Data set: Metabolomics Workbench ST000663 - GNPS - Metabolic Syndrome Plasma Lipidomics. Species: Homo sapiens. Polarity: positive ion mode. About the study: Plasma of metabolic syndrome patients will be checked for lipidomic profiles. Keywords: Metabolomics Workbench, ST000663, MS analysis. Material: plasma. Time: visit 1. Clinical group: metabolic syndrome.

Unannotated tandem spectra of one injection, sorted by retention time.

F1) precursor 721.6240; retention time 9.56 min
Ion m/z | Relative intensity
--- | ---
59.0635 | 8
184.0732 | 4
370.3630 | 1
451.2177 | 1
579.5490 | 5
580.5369 | 11
580.5720 | 1
661.5309 | 2
721.6230 | 100

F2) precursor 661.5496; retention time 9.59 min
Ion m/z | Relative intensity
--- | ---
293.2068 | 11
369.3561 | 1
659.4512 | 4
661.5468 | 100

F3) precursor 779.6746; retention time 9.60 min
Ion m/z | Relative intensity
--- | ---
184.0722 | 3
209.0137 | 3
221.0486 | 7
237.0428 | 6
253.0414 | 5
473.3343 | 4
474.3240 | 6
480.3347 | 4
491.3469 | 6
492.3356 | 10
492.3550 | 4
726.6208 | 3
744.6231 | 81
761.6303 | 5
761.7757 | 6
762.6358 | 20
779.6655 | 100

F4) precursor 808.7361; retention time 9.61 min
Ion m/z | Relative intensity
--- | ---
88.1135 | 29
184.0741 | 100
185.0749 | 13
495.4369 | 20
521.4512 | 11
523.4668 | 17
549.4770 | 22
551.5067 | 36
577.5117 | 76
579.5288 | 18
603.5314 | 17
605.5545 | 26
625.5199 | 38
707.6008 | 12
749.5051 | 41
749.5653 | 19
750.6255 | 14
757.5668 | 14
775.5806 | 14
791.6135 | 13
791.6387 | 22
805.9797 | 45

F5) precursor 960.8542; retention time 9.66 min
Ion m/z | Relative intensity
--- | ---
88.1139 | 10
615.5007 | 5
623.4879 | 4
625.5129 | 10
639.4988 | 6
647.5061 | 9
649.5206 | 54
651.5378 | 5
663.4855 | 3
925.7009 | 4
925.8015 | 4
943.7293 | 10
943.7652 | 4
943.8054 | 4
960.8425 | 100

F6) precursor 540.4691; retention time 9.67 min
Ion m/z | Relative intensity
--- | ---
95.0838 | 18
119.0882 | 11
145.1028 | 14
161.1342 | 10
173.1298 | 15
177.1167 | 10
196.1265 | 11
283.2464 | 4
443.3405 | 5
540.4683 | 100

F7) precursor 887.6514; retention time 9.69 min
Ion m/z | Relative intensity
--- | ---
88.1142 | 7
89.1138 | 1
89.1199 | 1
184.0755 | 1
339.2872 | 1
573.4997 | 2
574.4886 | 5
575.5049 | 1
576.4918 | 1
576.5135 | 1
590.4772 | 1
599.4984 | 8
600.5031 | 12
601.5187 | 4
602.5215 | 5
786.5727 | 1
786.5992 | 2
852.5995 | 2
852.7042 | 2
870.7109 | 2
870.7290 | 2
887.6444 | 100

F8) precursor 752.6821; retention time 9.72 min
Ion m/z | Relative intensity
--- | ---
88.1131 | 11
285.2336 | 1
453.3956 | 11
467.4051 | 7
479.4144 | 12
481.4206 | 8
493.4218 | 8
493.4466 | 1
495.4361 | 4
507.4383 | 9
509.4495 | 7
521.4651 | 3
535.4760 | 11
549.4583 | 2
549.4742 | 1
563.4913 | 2
563.5088 | 2
565.5196 | 1
577.5186 | 5
717.6767 | 2
735.4905 | 1
752.6801 | 100

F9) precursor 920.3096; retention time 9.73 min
Ion m/z | Relative intensity
--- | ---
147.0675 | 2
207.0339 | 3
221.0821 | 13
225.0407 | 2
239.0983 | 2
281.0551 | 5
295.1031 | 17
355.0674 | 3
369.1170 | 13
443.1464 | 5
573.4612 | 4
573.4883 | 3
600.4995 | 3
603.5450 | 3
604.5414 | 6
619.5259 | 3
620.5375 | 3
623.4791 | 3
884.7817 | 2
902.7360 | 7
903.2752 | 4
920.3094 | 100

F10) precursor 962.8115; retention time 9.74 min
Ion m/z | Relative intensity
--- | ---
88.1132 | 11
337.2682 | 1
518.3513 | 1
573.4816 | 1
599.4853 | 1
599.5090 | 1
601.5184 | 2
616.4963 | 1
617.5161 | 1
649.5229 | 3
650.5181 | 2
651.5313 | 12
902.5839 | 1
927.7306 | 1
927.8256 | 1
945.7184 | 1
945.7602 | 3
962.8022 | 100

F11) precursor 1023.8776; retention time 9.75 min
Ion m/z | Relative intensity
--- | ---
184.0728 | 13
655.3726 | 1
683.4197 | 1
741.6205 | 1
767.6268 | 2
821.6520 | 3
871.6855 | 1
919.6709 | 1
937.6505 | 1
941.7108 | 1
979.6259 | 1
1023.8755 | 100

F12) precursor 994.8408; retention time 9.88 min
Ion m/z | Relative intensity
--- | ---
88.1140 | 12
116.1472 | 8
118.0868 | 12
221.0812 | 6
281.0463 | 6
295.1005 | 15
369.1238 | 21
429.3704 | 100
430.3754 | 23
445.3687 | 14
598.4831 | 6
647.4890 | 13
648.4932 | 18
648.5104 | 17
649.5199 | 49
671.5030 | 7
673.5140 | 23
934.6770 | 6
934.7081 | 8
977.6219 | 6
977.7357 | 29
979.7844 | 8

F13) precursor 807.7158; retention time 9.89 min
Ion m/z | Relative intensity
--- | ---
59.0639 | 33
184.0739 | 100
185.0755 | 5
521.4340 | 23
547.4621 | 12
551.4866 | 16
575.4979 | 12
577.4887 | 16
772.6743 | 5
790.5856 | 10
790.6769 | 34
797.6404 | 24
797.6553 | 59
797.6832 | 17

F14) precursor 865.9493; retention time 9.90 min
Ion m/z | Relative intensity
--- | ---
88.1131 | 76
89.1157 | 27
90.1179 | 14
102.1262 | 9
550.4895 | 14
551.4930 | 27
552.4955 | 49
575.4708 | 9
575.4898 | 13
576.4941 | 19
576.5191 | 34
577.5023 | 34
577.5268 | 17
578.5104 | 100
579.5284 | 50
580.5189 | 39
592.5234 | 9
606.5370 | 9
807.5688 | 14
830.7048 | 21
832.7202 | 26
848.7342 | 53

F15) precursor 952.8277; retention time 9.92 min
Ion m/z | Relative intensity
--- | ---
102.1286 | 30
573.4824 | 6
597.4708 | 2
621.4692 | 1
621.5020 | 1
845.5615 | 2
935.6813 | 3
935.7188 | 4
952.8251 | 100

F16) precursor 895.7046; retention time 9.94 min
Ion m/z | Relative intensity
--- | ---
261.2217 | 6
337.2737 | 5
573.4871 | 6
574.4893 | 9
595.4707 | 12
596.4747 | 24
597.4872 | 56
598.4903 | 100
599.5020 | 54
600.5056 | 94
601.5159 | 7
602.5226 | 12
624.5067 | 5
860.7202 | 11
877.7246 | 4
878.7286 | 83

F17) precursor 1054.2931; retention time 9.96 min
Ion m/z | Relative intensity
--- | ---
184.0730 | 3
185.0745 | 1
221.0854 | 3
281.0515 | 5
295.1017 | 1
299.0570 | 1
341.0175 | 2
355.0701 | 13
369.1185 | 1
415.0359 | 1
429.0872 | 7
503.1079 | 6
577.1241 | 2
797.6876 | 1
1037.2689 | 2
1054.2930 | 100

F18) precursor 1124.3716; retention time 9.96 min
Ion m/z | Relative intensity
--- | ---
88.1139 | 26
279.0927 | 2
792.7184 | 4
849.6966 | 4
1124.3790 | 100

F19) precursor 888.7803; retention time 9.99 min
Ion m/z | Relative intensity
--- | ---
575.5018 | 10
577.5170 | 100
615.4954 | 5
871.7352 | 20

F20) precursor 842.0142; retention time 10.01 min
Ion m/z | Relative intensity
--- | ---
184.0760 | 17
232.1795 | 26
554.5139 | 100
576.4976 | 20
579.5190 | 82
776.5399 | 24
824.7230 | 73

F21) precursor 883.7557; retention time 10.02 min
Ion m/z | Relative intensity
--- | ---
197.0810 | 5
198.0847 | 2
561.4857 | 4
562.4921 | 3
571.4706 | 4
573.4838 | 11
575.5029 | 6
584.4779 | 3
585.4840 | 4
586.4929 | 9
587.5008 | 5
588.5084 | 11
590.5226 | 3
597.4876 | 7
598.4922 | 7
599.4982 | 10
602.5277 | 3
848.7010 | 2
853.7268 | 3
866.7203 | 18
880.9209 | 2
883.7506 | 100

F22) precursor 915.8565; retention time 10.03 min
Ion m/z | Relative intensity
--- | ---
88.1136 | 18
601.5171 | 5
602.5203 | 10
603.5333 | 52
604.5372 | 100
616.4991 | 6
898.7539 | 26

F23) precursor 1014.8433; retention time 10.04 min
Ion m/z | Relative intensity
--- | ---
88.1139 | 26
599.5045 | 14
623.5081 | 12
952.7012 | 18
953.7164 | 5
954.7050 | 43
954.7381 | 5
954.7636 | 5
997.6390 | 5
997.6732 | 12
997.6901 | 10
1014.8502 | 100

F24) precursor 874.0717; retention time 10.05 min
Ion m/z | Relative intensity
--- | ---
572.4738 | 9
573.4811 | 29
574.4882 | 62
575.4948 | 100
576.5001 | 100
577.5090 | 48
578.5121 | 36
598.4891 | 20
599.4939 | 42
600.5010 | 57
601.5087 | 55
602.5123 | 52
603.5242 | 6
604.5269 | 6
838.7231 | 13
856.7372 | 95
870.9560 | 4

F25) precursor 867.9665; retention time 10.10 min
Ion m/z | Relative intensity
--- | ---
88.1132 | 100
89.1146 | 24
535.4701 | 76
537.4812 | 14
549.4869 | 14
550.5031 | 14
551.4787 | 10
551.5045 | 14
552.5141 | 21
553.5146 | 10
561.4933 | 56
565.5068 | 11
567.4702 | 14
573.4903 | 32
575.4936 | 29
577.5060 | 14
578.5192 | 34
579.5302 | 38
580.5316 | 63
593.4913 | 25
850.6783 | 13
850.7833 | 17

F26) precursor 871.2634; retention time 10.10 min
Ion m/z | Relative intensity
--- | ---
261.2211 | 7
313.2740 | 5
337.2739 | 5
549.4869 | 4
571.4710 | 20
573.4859 | 93
575.5014 | 100
577.5165 | 8
597.4859 | 78
599.5018 | 37
601.5175 | 9
835.7143 | 7
853.7258 | 45

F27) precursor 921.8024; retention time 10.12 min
Ion m/z | Relative intensity
--- | ---
293.2273 | 4
311.2364 | 8
312.2414 | 4
313.2738 | 4
573.4843 | 4
574.4879 | 6
575.5031 | 73
576.5067 | 100
599.5036 | 5
600.5061 | 8
602.5203 | 5
621.4880 | 4
622.4898 | 8
623.5028 | 15
624.5063 | 30
647.5020 | 15
648.5065 | 35
650.5206 | 8
904.7460 | 35
918.8008 | 5

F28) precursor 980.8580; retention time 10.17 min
Ion m/z | Relative intensity
--- | ---
102.1291 | 49
291.2306 | 3
963.7268 | 26
977.7039 | 2
980.8606 | 100

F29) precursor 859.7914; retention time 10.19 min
Ion m/z | Relative intensity
--- | ---
547.4680 | 31
549.4831 | 38
559.4688 | 30
560.4760 | 51
561.4875 | 57
562.4898 | 100
563.5012 | 36
564.5049 | 62
573.4822 | 42
574.4902 | 20
575.4991 | 39
585.4828 | 13
586.4917 | 27
588.5046 | 18
599.5023 | 31
600.5039 | 74
601.5162 | 73
602.5211 | 83
603.5363 | 14
604.5366 | 25
824.7265 | 11
842.7342 | 58

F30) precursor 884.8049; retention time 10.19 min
Ion m/z | Relative intensity
--- | ---
585.4869 | 34
587.5023 | 100
589.5158 | 50
597.4868 | 20
599.5020 | 74
601.5166 | 14
849.7315 | 8
867.7389 | 51

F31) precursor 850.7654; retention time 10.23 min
Ion m/z | Relative intensity
--- | ---
313.2584 | 1
548.4744 | 3
549.4745 | 7
550.4848 | 11
551.4893 | 15
552.4996 | 12
553.5003 | 8
574.4860 | 4
575.4926 | 8
576.4963 | 15
577.5044 | 16
578.5084 | 10
579.5129 | 7
579.5412 | 1
603.5271 | 3
603.5510 | 2
604.5307 | 8
605.5274 | 5
815.6611 | 2
817.6449 | 1
833.7325 | 4
850.7643 | 100

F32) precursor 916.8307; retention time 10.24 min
Ion m/z | Relative intensity
--- | ---
88.1135 | 31
601.5167 | 2
603.5341 | 13
605.5477 | 25
615.4987 | 2
617.5065 | 1
899.7656 | 5
916.8241 | 100

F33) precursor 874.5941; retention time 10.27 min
Ion m/z | Relative intensity
--- | ---
573.4861 | 12
574.4907 | 30
575.5005 | 56
576.5065 | 100
577.5099 | 53
578.5214 | 20
579.5250 | 9
599.5023 | 26
600.5060 | 70
601.5119 | 43
602.5218 | 20
603.5244 | 10
856.7443 | 22
857.7506 | 28

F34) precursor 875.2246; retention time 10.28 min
Ion m/z | Relative intensity
--- | ---
573.4861 | 8
574.4915 | 27
575.4985 | 53
576.5058 | 87
577.5093 | 100
578.5208 | 17
579.5235 | 19
599.5021 | 15
600.5063 | 59
601.5101 | 78
602.5217 | 16
603.5253 | 20
839.7374 | 6
857.7479 | 51

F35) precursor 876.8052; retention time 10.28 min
Ion m/z | Relative intensity
--- | ---
574.4906 | 10
575.4968 | 28
576.5032 | 61
577.5076 | 93
578.5089 | 100
579.5184 | 57
580.5285 | 16
581.5307 | 10
599.5029 | 6
600.5061 | 20
601.5077 | 53
602.5107 | 72
603.5148 | 50
604.5308 | 15
605.5336 | 11
841.7394 | 5
858.7573 | 7
859.7474 | 79

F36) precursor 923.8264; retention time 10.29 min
Ion m/z | Relative intensity
--- | ---
287.2362 | 7
313.2594 | 10
339.2893 | 10
575.5013 | 45
576.5059 | 68
577.5179 | 65
578.5206 | 100
601.5175 | 42
602.5214 | 76
603.5309 | 16
604.5373 | 28
622.4879 | 10
623.4995 | 27
624.5048 | 54
625.5170 | 19
626.5203 | 38
628.5346 | 8
649.5151 | 24
650.5210 | 50
888.7522 | 7
906.7609 | 78
920.8005 | 6

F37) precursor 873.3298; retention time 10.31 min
Ion m/z | Relative intensity
--- | ---
261.2210 | 5
573.4860 | 50
575.5018 | 100
576.5061 | 4
577.5167 | 53
599.5021 | 90
601.5165 | 24
837.7283 | 6
855.7418 | 32

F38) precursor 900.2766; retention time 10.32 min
Ion m/z | Relative intensity
--- | ---
575.5021 | 5
576.5064 | 9
598.4904 | 4
599.5032 | 50
600.5066 | 100
601.5187 | 51
602.5217 | 100
603.5342 | 19
604.5378 | 39
625.5175 | 4
626.5226 | 11
864.7506 | 8
882.7618 | 52

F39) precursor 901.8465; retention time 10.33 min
Ion m/z | Relative intensity
--- | ---
576.5047 | 6
577.5087 | 8
578.5146 | 6
599.4997 | 12
600.5056 | 46
601.5111 | 89
602.5167 | 100
603.5259 | 79
604.5308 | 74
605.5400 | 34
606.5432 | 26
627.5242 | 8
628.5283 | 9
866.7587 | 9
883.7615 | 5
884.7680 | 81
898.8989 | 4

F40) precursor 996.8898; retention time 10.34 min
Ion m/z | Relative intensity
--- | ---
88.1134 | 13
89.1161 | 2
102.1292 | 1
116.1440 | 19
445.3708 | 1
446.3746 | 1
599.5081 | 1
600.5049 | 1
601.5134 | 3
603.5344 | 1
649.5253 | 1
651.5425 | 1
655.5002 | 1
943.6610 | 2
961.6946 | 2
979.7112 | 4
979.7520 | 1
996.8809 | 100

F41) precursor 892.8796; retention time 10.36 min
Ion m/z | Relative intensity
--- | ---
88.1137 | 100
561.4847 | 4
575.4998 | 11
577.5187 | 37
605.5518 | 7

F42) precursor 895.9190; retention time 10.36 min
Ion m/z | Relative intensity
--- | ---
88.1129 | 100
89.1172 | 26
576.5030 | 22
577.5181 | 34
578.5214 | 53
579.5168 | 17
580.5245 | 16
580.5573 | 7
593.3811 | 9
595.5291 | 7
598.5026 | 13
598.5963 | 20
607.5516 | 7
607.5649 | 17
608.5461 | 9
639.4279 | 24
808.5830 | 33
808.6263 | 8
848.6729 | 11
860.7040 | 22
878.8207 | 20
892.7377 | 24

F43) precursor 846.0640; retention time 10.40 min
Ion m/z | Relative intensity
--- | ---
184.0764 | 4
758.5281 | 20
758.5659 | 100
828.8201 | 24
828.8602 | 9

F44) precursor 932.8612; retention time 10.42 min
Ion m/z | Relative intensity
--- | ---
102.1287 | 55
932.8552 | 100

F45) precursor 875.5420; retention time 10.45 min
Ion m/z | Relative intensity
--- | ---
263.2372 | 5
575.5013 | 100
576.5059 | 47
577.5161 | 90
578.5205 | 43
601.5170 | 99
602.5217 | 51
603.5326 | 12
604.5363 | 7
857.7573 | 9
858.7600 | 12

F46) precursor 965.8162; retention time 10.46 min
Ion m/z | Relative intensity
--- | ---
59.0631 | 12
590.5352 | 5
601.5188 | 9
603.5349 | 20
879.7198 | 8
879.7457 | 16
880.7343 | 93
905.7307 | 11
905.7574 | 5
905.8001 | 5
907.7794 | 5
921.6724 | 6
921.7051 | 13
948.8234 | 12
965.8127 | 100

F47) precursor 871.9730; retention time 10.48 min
Ion m/z | Relative intensity
--- | ---
250.2487 | 24
393.3953 | 25
572.5609 | 15
572.5710 | 30
572.5837 | 22
573.4827 | 26
574.5024 | 44
574.5938 | 100
576.4952 | 15
598.4750 | 34
599.5125 | 30
782.0251 | 78
784.5469 | 52
784.5958 | 95
854.8366 | 9
854.8614 | 36

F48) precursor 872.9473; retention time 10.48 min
Ion m/z | Relative intensity
--- | ---
551.5028 | 12
573.4829 | 36
575.5031 | 100
575.5867 | 5
577.5156 | 21
599.4995 | 78
601.5235 | 35
605.5604 | 4
785.5877 | 9
837.7277 | 6
855.7456 | 35
869.9592 | 5

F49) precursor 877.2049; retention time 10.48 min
Ion m/z | Relative intensity
--- | ---
575.5026 | 25
576.5067 | 79
577.5109 | 100
578.5214 | 71
579.5247 | 76
601.5181 | 21
602.5219 | 75
603.5255 | 98
604.5369 | 8
605.5397 | 10
859.7635 | 20

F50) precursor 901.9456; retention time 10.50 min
Ion m/z | Relative intensity
--- | ---
263.2372 | 6
265.2527 | 5
339.2893 | 6
576.5045 | 6
577.5168 | 7
578.5203 | 11
599.5013 | 18
600.5051 | 31
601.5150 | 77
602.5184 | 100
603.5314 | 61
604.5338 | 73
605.5523 | 4
606.5492 | 7
627.5325 | 8
628.5366 | 18
866.7642 | 11
884.7731 | 64
898.9038 | 7

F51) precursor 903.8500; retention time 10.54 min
Ion m/z | Relative intensity
--- | ---
577.5153 | 4
578.5206 | 9
579.5250 | 12
580.5262 | 7
600.5063 | 10
601.5134 | 32
602.5189 | 65
603.5259 | 92
604.5313 | 100
605.5406 | 62
606.5436 | 52
607.5552 | 8
608.5612 | 5
628.5369 | 5
629.5415 | 11
630.5439 | 11
868.7750 | 5
886.7817 | 46

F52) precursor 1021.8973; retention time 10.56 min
Ion m/z | Relative intensity
--- | ---
88.1129 | 13
89.1153 | 1
89.1190 | 2
173.1586 | 1
577.5135 | 2
578.5234 | 1
652.5430 | 1
905.7411 | 2
944.6704 | 2
961.7341 | 2
1004.6931 | 4
1004.7393 | 4
1021.8949 | 100

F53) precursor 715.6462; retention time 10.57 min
Ion m/z | Relative intensity
--- | ---
369.3513 | 83
370.3551 | 100

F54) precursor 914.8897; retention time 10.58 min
Ion m/z | Relative intensity
--- | ---
587.4958 | 5
589.5193 | 11
591.5305 | 10
601.5148 | 68
603.5303 | 11
615.5324 | 100
617.5479 | 72
627.5313 | 14
629.5455 | 9
634.6435 | 4
896.8752 | 4
897.7866 | 25

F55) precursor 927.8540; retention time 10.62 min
Ion m/z | Relative intensity
--- | ---
203.1787 | 8
269.2250 | 8
287.2351 | 13
288.2399 | 6
339.2889 | 8
340.2924 | 5
341.3034 | 6
342.3061 | 4
577.5151 | 4
578.5185 | 7
603.5329 | 8
604.5356 | 14
605.5479 | 57
606.5515 | 100
625.5152 | 17
626.5191 | 38
627.5325 | 22
628.5348 | 47
654.5515 | 9
910.7865 | 40

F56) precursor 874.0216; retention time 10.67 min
Ion m/z | Relative intensity
--- | ---
184.0780 | 4
261.2194 | 6
574.5033 | 15
574.5897 | 75
575.4993 | 52
576.5040 | 100
576.5607 | 5
576.6074 | 34
577.5198 | 14
578.5200 | 20
591.5422 | 6
599.5114 | 53
600.5055 | 59
600.6028 | 9
601.5150 | 14
602.5168 | 28
603.5461 | 5
786.5746 | 9
786.5958 | 31
856.7618 | 48
856.8428 | 34
870.9775 | 6

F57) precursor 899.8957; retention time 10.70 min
Ion m/z | Relative intensity
--- | ---
189.1615 | 11
193.1999 | 9
233.2182 | 8
252.2689 | 13
369.3465 | 100
578.5205 | 8
599.5012 | 30
600.4983 | 16
600.5136 | 8
600.5936 | 20
600.6176 | 28
601.5143 | 38
602.4955 | 8
602.5172 | 58
602.5457 | 12
784.5698 | 19
812.6106 | 9
812.6528 | 5
882.7415 | 10
882.7708 | 10

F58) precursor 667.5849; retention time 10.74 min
Ion m/z | Relative intensity
--- | ---
161.1329 | 4
369.3513 | 79
370.3550 | 100

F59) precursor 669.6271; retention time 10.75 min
Ion m/z | Relative intensity
--- | ---
369.3525 | 22
370.3551 | 90
371.3585 | 100
372.3609 | 40
669.6240 | 44

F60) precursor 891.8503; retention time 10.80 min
Ion m/z | Relative intensity
--- | ---
577.5161 | 7
578.5204 | 13
589.5162 | 5
590.5203 | 9
591.5321 | 50
592.5358 | 100
594.5499 | 5
603.5314 | 27
604.5352 | 54
606.5503 | 5
617.5479 | 7
618.5504 | 17

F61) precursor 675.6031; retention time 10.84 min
Ion m/z | Relative intensity
--- | ---
135.1192 | 4
161.1342 | 4
175.1560 | 1
184.0716 | 3
184.0842 | 5
233.2289 | 1
257.2257 | 4
267.1197 | 3
273.2642 | 2
301.2967 | 4
324.1920 | 3
369.3526 | 13
387.3231 | 4
399.3214 | 6
546.3007 | 5
549.4654 | 2
602.3743 | 4
658.4841 | 4
675.6113 | 100

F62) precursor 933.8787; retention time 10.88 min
Ion m/z | Relative intensity
--- | ---
603.5339 | 19
604.5364 | 45
605.5408 | 45
606.5438 | 32
607.5600 | 5
630.5517 | 6
631.5587 | 19
632.5662 | 48
633.5712 | 99
634.5778 | 100
635.5812 | 10
636.5911 | 8
659.5880 | 4
660.5848 | 4
892.6350 | 11
916.8313 | 16

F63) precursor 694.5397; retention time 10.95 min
Ion m/z | Relative intensity
--- | ---
257.2200 | 5
369.3503 | 6
397.3802 | 48
579.5330 | 100
694.5377 | 23
